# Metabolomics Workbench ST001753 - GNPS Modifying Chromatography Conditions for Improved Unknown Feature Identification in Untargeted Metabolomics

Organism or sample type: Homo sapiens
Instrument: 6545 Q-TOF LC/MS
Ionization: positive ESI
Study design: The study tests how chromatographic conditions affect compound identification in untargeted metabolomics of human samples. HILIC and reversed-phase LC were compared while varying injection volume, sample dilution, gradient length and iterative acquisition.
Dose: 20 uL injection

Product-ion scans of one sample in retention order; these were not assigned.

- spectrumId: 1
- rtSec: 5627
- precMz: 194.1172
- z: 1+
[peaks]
- 107.0470 (13)
- 107.0787 (11)
- 135.0423 (100)
- 194.1205 (56)

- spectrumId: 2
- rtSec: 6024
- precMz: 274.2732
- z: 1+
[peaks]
- 43.0547 (14)
- 86.0612 (10)
- 88.0744 (4)
- 106.0866 (12)
- 109.1035 (6)
- 135.0123 (7)
- 256.2596 (9)
- 274.2713 (100)

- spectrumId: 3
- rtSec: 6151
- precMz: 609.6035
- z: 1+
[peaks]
- 45.0453 (57)
- 45.0708 (2)
- 165.0870 (4)
- 181.1873 (3)
- 183.2081 (7)
- 203.1394 (8)
- 221.0819 (2)
- 281.2943 (22)
- 281.7251 (3)
- 283.0345 (3)
- 299.3049 (21)
- 300.3074 (3)
- 310.1027 (2)
- 310.3093 (13)
- 326.2799 (3)
- 327.3325 (14)
- 355.0639 (14)
- 371.0971 (5)
- 565.5660 (100)
- 566.5715 (27)

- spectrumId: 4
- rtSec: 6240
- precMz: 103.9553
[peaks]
- 44.0501 (34)
- 45.0350 (100)
- 60.0796 (3)

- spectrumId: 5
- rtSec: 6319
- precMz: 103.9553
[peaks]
- 45.0326 (100)
- 60.0806 (67)
- 77.0127 (12)
- 77.0371 (14)

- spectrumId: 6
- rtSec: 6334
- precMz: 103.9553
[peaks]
- 45.0343 (10)
- 60.0788 (59)
- 72.0815 (100)
- 77.0373 (26)

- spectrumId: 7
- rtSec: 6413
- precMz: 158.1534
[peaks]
- 46.0290 (85)
- 57.0690 (73)
- 102.0905 (100)
- 116.1070 (34)
- 158.1505 (54)

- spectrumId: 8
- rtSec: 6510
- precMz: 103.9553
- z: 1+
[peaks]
- 42.0340 (47)
- 44.0493 (79)
- 45.0313 (46)
- 60.0804 (100)

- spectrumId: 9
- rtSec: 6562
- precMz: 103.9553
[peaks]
- 45.0343 (49)
- 58.0661 (64)
- 58.0897 (4)
- 60.0814 (100)

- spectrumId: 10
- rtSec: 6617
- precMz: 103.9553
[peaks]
- 60.0808 (40)
- 72.0803 (25)
- 77.0402 (11)
- 78.0454 (100)

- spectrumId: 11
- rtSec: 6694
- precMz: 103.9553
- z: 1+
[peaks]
- 45.0341 (100)
- 58.0650 (68)
- 60.0809 (35)

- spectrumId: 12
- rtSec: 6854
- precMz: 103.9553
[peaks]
- 45.0314 (5)
- 58.0644 (100)
- 60.0791 (63)

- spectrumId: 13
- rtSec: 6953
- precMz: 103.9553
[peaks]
- 45.0578 (11)
- 60.0810 (100)
- 72.9362 (9)

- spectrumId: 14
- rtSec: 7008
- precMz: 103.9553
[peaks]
- 52.0174 (100)
- 58.0652 (65)
- 60.0817 (78)
- 60.1027 (5)
- 60.5702 (26)

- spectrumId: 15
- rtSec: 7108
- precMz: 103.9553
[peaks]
- 45.0347 (100)
- 45.0618 (5)
- 56.0503 (17)
- 75.0996 (38)

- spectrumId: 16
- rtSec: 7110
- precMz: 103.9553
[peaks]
- 44.0476 (19)
- 45.0332 (40)
- 45.0552 (8)
- 60.0808 (100)
